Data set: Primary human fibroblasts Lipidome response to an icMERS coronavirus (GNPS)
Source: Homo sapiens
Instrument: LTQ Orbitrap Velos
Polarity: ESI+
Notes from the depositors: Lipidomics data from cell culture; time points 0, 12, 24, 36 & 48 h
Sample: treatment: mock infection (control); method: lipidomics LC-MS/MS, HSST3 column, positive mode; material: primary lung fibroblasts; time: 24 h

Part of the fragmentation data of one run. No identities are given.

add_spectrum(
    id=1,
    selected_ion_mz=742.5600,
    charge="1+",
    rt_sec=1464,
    mz=np.array([725.668, 310.297, 309.297, 311.314, 724.667]),
    intensity=np.array([100, 17, 15, 10, 9])
)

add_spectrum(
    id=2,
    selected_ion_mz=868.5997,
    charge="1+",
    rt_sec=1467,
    mz=np.array([227.208, 851.629, 309.285, 431.352, 487.391]),
    intensity=np.array([100, 90, 15, 6, 5])
)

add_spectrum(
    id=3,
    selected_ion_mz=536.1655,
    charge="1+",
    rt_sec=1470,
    mz=np.array([299.062, 281.051, 149.045, 415.036, 344.976, 167.055, 359.028, 223.063, 221.084, 341.018, 239.094, 326.965]),
    intensity=np.array([100, 56, 47, 45, 20, 16, 15, 10, 9, 8, 7, 4])
)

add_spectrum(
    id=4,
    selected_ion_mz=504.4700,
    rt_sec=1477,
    mz=np.array([391.413, 390.442, 364.406, 443.355, 461.369, 392.384, 363.414, 365.403, 486.358, 140.143]),
    intensity=np.array([100, 43, 42, 30, 26, 19, 16, 8, 6, 5])
)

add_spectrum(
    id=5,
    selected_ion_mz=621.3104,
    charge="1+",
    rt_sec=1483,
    mz=np.array([621.310, 565.247, 433.154, 566.252]),
    intensity=np.array([100, 39, 9, 6])
)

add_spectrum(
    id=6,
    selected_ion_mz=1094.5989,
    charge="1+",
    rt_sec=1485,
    mz=np.array([777.497, 909.578, 493.402, 625.411, 341.301, 1076.764, 569.485]),
    intensity=np.array([100, 57, 54, 49, 15, 8, 5])
)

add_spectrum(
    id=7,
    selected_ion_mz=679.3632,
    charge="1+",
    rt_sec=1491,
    mz=np.array([661.573, 184.028, 662.578, 309.301, 660.541, 621.530, 567.583, 505.440, 491.208, 619.650, 647.552, 423.293, 618.597, 605.574, 623.520, 591.516, 566.654, 604.776, 622.618, 547.572, 559.529, 643.491, 422.362, 573.666, 549.603, 185.055, 291.287, 615.792, 441.265, 492.446, 177.122]),
    intensity=np.array([100, 69, 45, 41, 33, 30, 18, 17, 15, 13, 11, 11, 9, 7, 7, 6, 6, 6, 5, 5, 5, 5, 5, 5, 5, 5, 4, 4, 4, 4, 4])
)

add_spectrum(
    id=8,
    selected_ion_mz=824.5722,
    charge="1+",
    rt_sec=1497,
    mz=np.array([227.204, 807.686, 171.127, 806.840, 487.430, 309.305]),
    intensity=np.array([100, 74, 19, 15, 8, 6])
)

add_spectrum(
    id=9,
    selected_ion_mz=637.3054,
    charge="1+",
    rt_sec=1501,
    mz=np.array([581.242, 525.180, 393.086, 637.304, 337.024]),
    intensity=np.array([100, 36, 16, 15, 6])
)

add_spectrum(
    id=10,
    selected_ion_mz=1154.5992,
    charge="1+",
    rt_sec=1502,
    mz=np.array([1136.836, 1137.766, 1154.604, 1043.236, 1067.956, 800.018, 1074.068, 940.648, 1122.791, 503.388, 898.576, 1041.853, 1096.779, 871.585, 856.675, 1066.918, 769.704, 676.317, 1039.756, 916.168, 762.264, 661.475, 1018.582, 869.169, 482.271, 1017.700, 596.003, 501.701, 628.365, 714.366, 770.708, 830.729, 1091.906, 1072.835, 1040.820, 1107.985]),
    intensity=np.array([100, 57, 48, 21, 21, 21, 16, 16, 15, 14, 12, 12, 12, 11, 11, 10, 10, 10, 9, 8, 8, 8, 8, 7, 7, 7, 7, 6, 6, 6, 6, 6, 6, 5, 5, 5])
)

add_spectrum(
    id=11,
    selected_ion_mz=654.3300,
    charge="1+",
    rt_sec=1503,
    mz=np.array([637.490, 636.562, 542.498, 310.245, 309.267, 635.770, 501.562, 486.487, 311.282, 283.288, 597.555, 582.647, 639.508, 515.506]),
    intensity=np.array([100, 83, 34, 19, 13, 10, 9, 9, 7, 6, 6, 5, 5, 4])
)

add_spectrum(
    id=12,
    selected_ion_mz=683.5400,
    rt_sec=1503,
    mz=np.array([627.283, 369.182, 571.221, 599.252, 543.189, 655.315, 313.119, 181.026, 283.109, 259.109]),
    intensity=np.array([100, 75, 28, 25, 15, 13, 13, 6, 5, 4])
)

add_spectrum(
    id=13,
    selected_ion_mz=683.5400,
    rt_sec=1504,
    mz=np.array([627.388, 429.145, 628.385, 665.533, 355.084, 369.183, 571.297, 666.466, 341.058, 607.552, 625.524]),
    intensity=np.array([100, 30, 19, 8, 7, 7, 7, 5, 5, 4, 4])
)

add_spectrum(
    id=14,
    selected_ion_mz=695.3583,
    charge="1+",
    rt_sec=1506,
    mz=np.array([677.567, 676.620, 637.578, 635.580, 621.598, 678.515, 659.502, 439.343, 325.223, 649.615, 371.197, 324.248, 608.454, 283.304, 663.645, 583.452, 636.732, 607.414, 634.557, 639.541, 565.463, 622.460, 619.612, 563.506, 184.054, 372.271, 618.798, 309.289, 571.635, 662.544, 557.522, 620.830, 638.800, 537.422, 421.322, 547.632]),
    intensity=np.array([100, 39, 33, 31, 28, 24, 16, 13, 13, 13, 13, 12, 12, 11, 11, 10, 10, 10, 10, 9, 9, 9, 9, 9, 9, 7, 7, 7, 7, 7, 7, 6, 6, 6, 6, 6])
)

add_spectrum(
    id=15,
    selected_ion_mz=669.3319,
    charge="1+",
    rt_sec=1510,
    mz=np.array([613.269, 369.182, 557.206, 669.331, 181.026, 313.120, 301.156, 245.093, 501.144, 283.109]),
    intensity=np.array([100, 90, 43, 34, 17, 13, 11, 6, 5, 5])
)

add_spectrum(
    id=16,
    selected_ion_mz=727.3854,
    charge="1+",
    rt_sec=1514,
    mz=np.array([669.460, 709.578, 667.623, 668.695, 708.676, 628.710, 691.619]),
    intensity=np.array([100, 13, 9, 7, 7, 5, 4])
)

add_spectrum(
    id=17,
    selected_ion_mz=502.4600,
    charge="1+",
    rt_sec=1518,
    mz=np.array([390.409, 363.380, 485.425, 484.375, 389.468, 140.155, 391.330]),
    intensity=np.array([100, 47, 14, 14, 8, 5, 5])
)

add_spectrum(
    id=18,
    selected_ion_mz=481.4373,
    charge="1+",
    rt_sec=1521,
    mz=np.array([463.458, 481.439, 449.502, 462.558, 464.424, 421.399, 445.443, 423.411, 425.341, 407.436, 435.397, 393.455, 379.380, 420.494, 309.375, 323.155]),
    intensity=np.array([100, 68, 26, 24, 15, 14, 12, 12, 10, 10, 7, 7, 6, 6, 5, 4])
)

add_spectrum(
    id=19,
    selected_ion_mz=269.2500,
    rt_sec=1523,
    mz=np.array([251.203, 233.192, 227.220, 209.175, 199.245, 123.083, 171.030, 185.169]),
    intensity=np.array([100, 29, 6, 5, 5, 4, 4, 4])
)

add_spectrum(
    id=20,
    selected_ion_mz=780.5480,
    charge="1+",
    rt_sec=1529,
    mz=np.array([227.126, 763.583, 171.056, 762.598, 431.359, 487.430, 721.600, 309.310]),
    intensity=np.array([100, 74, 29, 10, 7, 6, 5, 4])
)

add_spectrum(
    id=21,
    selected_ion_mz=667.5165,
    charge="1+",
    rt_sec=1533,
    mz=np.array([580.410, 496.352, 309.279, 524.346, 229.143, 667.524, 376.260, 184.073, 440.292, 255.121]),
    intensity=np.array([100, 70, 22, 19, 15, 13, 11, 7, 7, 4])
)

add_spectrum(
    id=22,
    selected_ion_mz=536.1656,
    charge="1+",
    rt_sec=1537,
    mz=np.array([299.061, 149.045, 281.051, 344.976, 167.055, 415.036, 359.028, 221.084, 225.042, 223.063, 326.965, 239.094, 341.017]),
    intensity=np.array([100, 65, 56, 35, 19, 14, 13, 11, 8, 8, 7, 7, 6])
)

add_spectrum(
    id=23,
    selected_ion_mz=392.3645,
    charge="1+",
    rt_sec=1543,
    mz=np.array([374.321, 375.341, 280.146, 149.089, 308.236, 279.138, 334.412, 150.019, 252.158, 346.396, 337.147, 167.111, 262.257, 266.277]),
    intensity=np.array([100, 28, 20, 16, 8, 8, 8, 7, 5, 5, 5, 4, 4, 4])
)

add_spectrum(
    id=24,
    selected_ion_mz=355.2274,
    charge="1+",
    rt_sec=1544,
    mz=np.array([299.205, 337.355, 295.278, 319.358, 338.363, 267.104]),
    intensity=np.array([100, 54, 15, 14, 13, 9])
)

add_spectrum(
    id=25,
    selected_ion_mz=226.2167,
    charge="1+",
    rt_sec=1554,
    mz=np.array([208.165, 167.091, 209.198, 166.067, 150.180, 191.227, 125.167, 121.157, 111.114, 168.169]),
    intensity=np.array([100, 65, 60, 35, 14, 12, 7, 5, 5, 4])
)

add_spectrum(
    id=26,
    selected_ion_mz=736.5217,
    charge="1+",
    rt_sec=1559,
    mz=np.array([227.148, 719.570, 171.085, 718.712, 654.488, 431.361]),
    intensity=np.array([100, 88, 35, 12, 9, 6])
)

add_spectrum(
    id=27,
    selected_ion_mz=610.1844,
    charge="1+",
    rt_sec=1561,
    mz=np.array([355.070, 285.009, 221.084, 299.062, 149.045, 239.095, 281.051, 400.984, 415.036, 418.995, 344.976, 167.055]),
    intensity=np.array([100, 34, 27, 24, 19, 17, 13, 11, 10, 8, 6, 6])
)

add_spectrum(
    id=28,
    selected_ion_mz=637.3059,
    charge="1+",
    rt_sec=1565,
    mz=np.array([581.242, 525.180, 393.086, 637.303, 337.024]),
    intensity=np.array([100, 37, 16, 14, 6])
)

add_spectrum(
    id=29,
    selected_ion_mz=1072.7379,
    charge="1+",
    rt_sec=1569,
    mz=np.array([227.205, 1055.822, 1054.836, 331.305, 255.292, 337.343, 829.645, 359.246, 922.692, 243.176, 271.324, 1023.949, 967.775, 723.630]),
    intensity=np.array([100, 86, 23, 12, 12, 7, 7, 7, 6, 5, 5, 5, 4, 4])
)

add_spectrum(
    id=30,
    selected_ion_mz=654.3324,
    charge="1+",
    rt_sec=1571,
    mz=np.array([637.445, 596.449, 636.482, 581.555, 627.280, 542.602, 580.568, 398.396, 619.563, 397.395, 598.491, 622.602, 594.668, 638.121, 578.557, 501.444]),
    intensity=np.array([100, 55, 41, 16, 12, 11, 9, 8, 8, 7, 5, 5, 5, 5, 5, 5])
)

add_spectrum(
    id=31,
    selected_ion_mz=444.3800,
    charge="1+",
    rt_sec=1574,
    mz=np.array([325.328, 426.337, 304.263, 123.080, 309.030, 332.821, 439.417, 260.952, 106.863, 106.885, 182.078, 282.193, 274.105, 177.987, 146.187, 373.759]),
    intensity=np.array([100, 58, 55, 36, 31, 28, 28, 27, 26, 25, 24, 24, 24, 23, 23, 22])
)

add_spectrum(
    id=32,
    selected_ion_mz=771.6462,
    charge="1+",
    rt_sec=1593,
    mz=np.array([753.645, 754.518, 487.409, 659.674, 711.616, 713.534, 762.585, 673.732, 735.683, 516.241, 712.667, 641.408, 736.584, 523.545, 651.648, 671.694, 697.704, 611.411, 727.862, 400.383, 743.564, 726.833, 457.352, 488.387, 630.735, 590.870, 691.812, 551.312, 493.367, 739.713, 655.577, 293.303, 695.470, 667.847, 718.460, 699.589]),
    intensity=np.array([100, 64, 29, 27, 24, 24, 21, 21, 21, 15, 14, 13, 13, 13, 12, 12, 12, 11, 11, 11, 11, 10, 10, 10, 10, 9, 9, 9, 9, 9, 9, 9, 9, 9, 8, 8])
)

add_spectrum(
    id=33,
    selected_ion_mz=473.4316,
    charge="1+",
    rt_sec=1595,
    mz=np.array([455.396, 417.324, 456.340, 415.493, 347.287, 445.411, 429.362, 399.328, 244.183, 401.218, 249.248, 413.306, 361.324, 342.359, 437.379, 239.227, 418.311, 457.349, 438.294, 123.009, 363.224, 329.237]),
    intensity=np.array([100, 56, 35, 14, 8, 8, 7, 7, 7, 7, 7, 6, 6, 6, 6, 6, 5, 5, 5, 5, 5, 4])
)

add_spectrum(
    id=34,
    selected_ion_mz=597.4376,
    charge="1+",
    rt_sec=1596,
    mz=np.array([579.430, 580.525, 541.295, 539.464, 537.470, 572.689, 284.338, 283.319, 365.414, 565.394, 561.511, 493.364, 523.422, 509.562, 581.562, 521.363, 497.361, 465.475, 437.353]),
    intensity=np.array([100, 88, 21, 20, 19, 15, 15, 15, 12, 11, 6, 6, 5, 5, 5, 5, 5, 5, 4])
)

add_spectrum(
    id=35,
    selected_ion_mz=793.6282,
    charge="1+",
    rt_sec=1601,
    mz=np.array([775.662, 608.808, 733.560, 761.719, 719.594, 607.587, 776.613, 681.680, 734.639, 606.520, 715.215, 757.604, 645.571, 735.874, 409.265, 562.025, 699.618, 227.234, 747.640, 707.601, 455.432, 701.666, 695.822, 390.873, 718.507, 298.295, 643.537, 652.721, 663.582, 717.691, 412.331, 705.754, 697.959, 746.729, 393.461, 601.613]),
    intensity=np.array([100, 38, 32, 19, 18, 16, 14, 14, 11, 11, 11, 11, 10, 10, 9, 9, 9, 8, 8, 8, 8, 7, 7, 7, 6, 6, 6, 6, 6, 6, 6, 6, 6, 6, 6, 6])
)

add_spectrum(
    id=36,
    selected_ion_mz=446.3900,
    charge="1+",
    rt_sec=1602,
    mz=np.array([346.242, 345.239, 416.320, 149.059, 297.279, 428.317, 109.101, 390.228]),
    intensity=np.array([100, 36, 12, 10, 9, 7, 5, 5])
)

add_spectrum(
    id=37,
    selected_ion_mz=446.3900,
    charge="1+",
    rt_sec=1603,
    mz=np.array([430.137, 429.439, 428.300, 346.319, 345.340, 390.267, 411.282, 244.229, 373.336, 402.354, 320.319, 388.419, 389.399, 401.368, 414.349, 297.278, 416.420, 342.175, 317.218, 376.416, 400.458, 386.448, 410.392, 319.392, 347.322, 370.449, 149.126, 245.194]),
    intensity=np.array([100, 92, 92, 30, 15, 11, 10, 9, 9, 9, 9, 8, 8, 8, 8, 7, 7, 6, 6, 6, 6, 6, 6, 5, 4, 4, 4, 4])
)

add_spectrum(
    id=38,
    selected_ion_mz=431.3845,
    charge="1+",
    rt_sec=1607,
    mz=np.array([98.984, 312.297, 311.294, 208.953, 210.949, 361.025, 343.016, 123.080]),
    intensity=np.array([100, 78, 25, 23, 13, 11, 6, 5])
)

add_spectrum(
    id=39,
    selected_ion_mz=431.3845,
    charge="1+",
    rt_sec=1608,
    mz=np.array([244.084, 413.308, 312.312, 320.913, 318.944, 311.386, 343.019, 173.180, 414.324, 209.102, 245.200, 403.308, 228.219, 373.315, 269.271, 163.187, 385.426, 371.211, 191.154, 375.295, 211.109, 386.373, 395.272, 226.196, 305.222, 287.277, 227.194]),
    intensity=np.array([100, 93, 87, 76, 46, 33, 27, 18, 17, 16, 14, 13, 12, 11, 9, 8, 7, 7, 7, 7, 6, 6, 6, 5, 5, 5, 5])
)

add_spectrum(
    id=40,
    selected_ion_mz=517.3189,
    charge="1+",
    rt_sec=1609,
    mz=np.array([499.476, 377.236, 391.318, 461.432, 498.462, 471.510, 485.455, 500.436, 457.474, 443.319, 459.423, 251.144, 473.500, 481.537, 249.226, 405.378, 415.237, 345.357, 482.445, 472.511, 295.262]),
    intensity=np.array([100, 21, 19, 16, 16, 14, 12, 12, 9, 9, 9, 9, 8, 8, 7, 7, 6, 6, 5, 4, 4])
)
